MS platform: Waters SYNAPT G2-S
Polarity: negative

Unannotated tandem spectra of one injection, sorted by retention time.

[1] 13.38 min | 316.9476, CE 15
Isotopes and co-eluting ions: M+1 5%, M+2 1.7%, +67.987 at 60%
       m/e  Rel. Int.
  112.9857       1000
   67.0092        434
  284.0002        317
  220.0136        271
  296.3581        226
  281.1181        213
  239.0658        199
  184.1778        190
  150.9943        186
  287.7650        177
  159.0493        172
  233.9557        167
   75.0524        158
  236.1109        158

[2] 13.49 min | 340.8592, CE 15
       m/e  Rel. Int.
  300.9864       1000
   85.9474        960
  104.9306        860
  252.7991        860
  217.1646        820
  133.8885        780
  102.9349        700
  236.8272        660
  167.9129        640
   99.9262        600
  152.8958        600
  233.8578        600
  154.1295        540
  119.0502        539

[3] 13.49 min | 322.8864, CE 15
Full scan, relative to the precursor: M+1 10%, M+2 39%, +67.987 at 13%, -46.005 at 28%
       m/e  Rel. Int.
  183.0131       1000
  197.0290        443
  225.0638        236
  119.0483        162
  197.0228        136
  197.0357        110
  195.0152         93
  260.7616         84
  190.8796         81
  232.0106         79
  317.9044         72
  238.8992         69
  240.0882         69
  134.9137         67

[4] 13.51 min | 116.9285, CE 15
       m/e  Rel. Int.
   99.9270       1000
  116.9277        653
  100.9260        635
   61.9894        471
  101.9248        232
   52.8961        219
  116.9316        215
   68.9198        210
   61.0546        184
   92.8698        122
   65.9896        109

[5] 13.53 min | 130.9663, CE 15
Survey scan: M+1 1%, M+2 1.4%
       m/e  Rel. Int.
   55.4056       1000
   65.0259        742

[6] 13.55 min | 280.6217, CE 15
       m/e  Rel. Int.
  247.8180       1000
  190.8296        868
  266.7939        689
   96.9590        614
  101.9354        542
  246.8518        518
  105.9625        494
   98.9669        446
  146.9317        349
  155.9915        349
  136.8900        325
  153.8718        325
  232.8297        289
   67.0201        265

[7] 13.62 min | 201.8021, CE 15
       m/e  Rel. Int.
  166.8651       1000
  108.0210        766
   94.9915        698
  166.2139        535
  168.8629        442
  131.9100        395
  119.0477        372
  156.8890        372
  147.8933        349

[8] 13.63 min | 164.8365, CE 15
       m/e  Rel. Int.
  148.9007       1000
  146.7599        667
  136.9329        410

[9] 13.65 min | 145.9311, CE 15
       m/e  Rel. Int.
  119.9932       1000
   70.6500        782
  100.8922        563
  128.7653        527
   56.6262        485
   92.5572        473
   80.6336        393
  127.5316        364
   57.3996        291
   66.6548        273
  103.3889        273

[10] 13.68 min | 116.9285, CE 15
       m/e  Rel. Int.
   99.9253       1000
  116.9277        324

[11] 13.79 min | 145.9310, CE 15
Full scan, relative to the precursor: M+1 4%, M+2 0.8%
       m/e  Rel. Int.
   65.1456       1000
   52.8110        218
   55.3031        210
   59.2395        210
  130.9101        186
   87.0486        177
  103.7895        153
  100.5729        129
   71.4733        121
  141.2630        121

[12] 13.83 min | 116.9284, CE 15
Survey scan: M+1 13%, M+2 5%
       m/e  Rel. Int.
   99.9239       1000
  101.9244        846
  101.9206        428

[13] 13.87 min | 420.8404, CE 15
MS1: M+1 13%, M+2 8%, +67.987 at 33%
       m/e  Rel. Int.
  206.8517       1000
  102.9493        804
  218.8710        766
  174.8775        659
  130.8885        636
  149.9089        629
  190.9291        549
  294.8273        549
  195.9100        538
  204.8564        503
  250.8394        497
  181.2125        468
  174.8821        398
  265.8771        370

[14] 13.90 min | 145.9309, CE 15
       m/e  Rel. Int.
  139.6880       1000
  120.4960        921
  122.0600        763
  136.3551        605
   65.3800        474
   56.2474        448
  140.2251        437
   94.5583        395

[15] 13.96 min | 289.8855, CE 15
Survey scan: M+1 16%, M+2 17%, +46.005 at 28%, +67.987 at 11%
       m/e  Rel. Int.
  207.8575       1000
  228.8717        459
  209.8777        415
  227.8894        396
  208.2314        377
  246.8809        368
  226.8745        362
  208.8698        358
  225.8673        321
   89.9412        311
  229.8738        311
  227.8481        283
  226.8679        267
  210.8735        255

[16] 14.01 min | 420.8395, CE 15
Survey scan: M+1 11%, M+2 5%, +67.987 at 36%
       m/e  Rel. Int.
  102.9486       1000
  149.9080        897
  174.8805        852
  151.9220        712
  218.8696        548
  146.9390        378
  206.8519        353
  262.8579        307
  128.8741        244
  220.8267        244
  239.9028        206
  174.8742        191
  222.8465        189
  150.9153        177

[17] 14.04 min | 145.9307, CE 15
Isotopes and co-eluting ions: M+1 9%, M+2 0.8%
       m/e  Rel. Int.
  103.9326       1000
  100.0375        604
  101.0964        457
   85.8846        435
  132.1771        413

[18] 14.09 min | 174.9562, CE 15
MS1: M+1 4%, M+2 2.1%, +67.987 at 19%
       m/e  Rel. Int.
  123.5012       1000

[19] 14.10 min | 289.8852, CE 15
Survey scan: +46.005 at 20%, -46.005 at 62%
       m/e  Rel. Int.
  147.8932       1000
  209.8746        875
  207.8571        550
  136.9384        525
  227.8708        488
  208.8584        471
  165.9051        462
  149.9106        425
  211.8649        387
  148.9007        373
  213.8521        363
  229.8805        362
  210.8754        288
  173.8920        275

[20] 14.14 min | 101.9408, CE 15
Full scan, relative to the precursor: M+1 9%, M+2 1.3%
       m/e  Rel. Int.
   78.9151       1000

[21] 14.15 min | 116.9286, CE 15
       m/e  Rel. Int.
   99.9282       1000
  116.9312        800
   99.9232        659
   73.0683        533
   94.9245        444

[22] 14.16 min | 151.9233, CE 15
       m/e  Rel. Int.
  150.9065       1000

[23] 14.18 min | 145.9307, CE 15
       m/e  Rel. Int.
   93.0151       1000
   82.5092        578
   87.8357        391
   95.3321        328
  130.8573        281

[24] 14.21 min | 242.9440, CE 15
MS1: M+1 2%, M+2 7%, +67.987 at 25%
       m/e  Rel. Int.
  207.8607       1000
  130.9668        820
   87.9805        719
  102.9712        484
  152.8992        469
  208.8699        406
   86.9392        328
  209.8738        250
  159.8948        234
  131.8985        219
  130.9630        198

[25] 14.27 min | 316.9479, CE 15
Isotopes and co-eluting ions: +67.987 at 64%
       m/e  Rel. Int.
  208.8656       1000
  226.8748        768
  226.8793        543
  227.8858        527
  227.8767        485
  228.8915        438
  271.8879        272
  210.8826        246
  245.8874        246
  272.8789        246
  136.8948        184
  274.8895        149
  174.9543        140
  209.8759        140

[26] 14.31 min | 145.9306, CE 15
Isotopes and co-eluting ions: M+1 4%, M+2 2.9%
       m/e  Rel. Int.
  103.1498       1000
  115.7948        262
  103.2530        243
   94.7554        233
   85.6492        155

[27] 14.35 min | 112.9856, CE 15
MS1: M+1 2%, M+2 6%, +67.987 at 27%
       m/e  Rel. Int.
   78.4802       1000
   99.9276        667

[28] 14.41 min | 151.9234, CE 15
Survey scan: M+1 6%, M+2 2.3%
       m/e  Rel. Int.
   86.7302       1000

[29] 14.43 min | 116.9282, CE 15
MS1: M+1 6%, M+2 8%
       m/e  Rel. Int.
   50.2358       1000
   99.9255        900
  116.9260        800

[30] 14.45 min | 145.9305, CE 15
       m/e  Rel. Int.
   53.5275       1000
   68.7286       1000
   86.9887        809
   53.8627        595
  117.6394        568
   89.5499        483
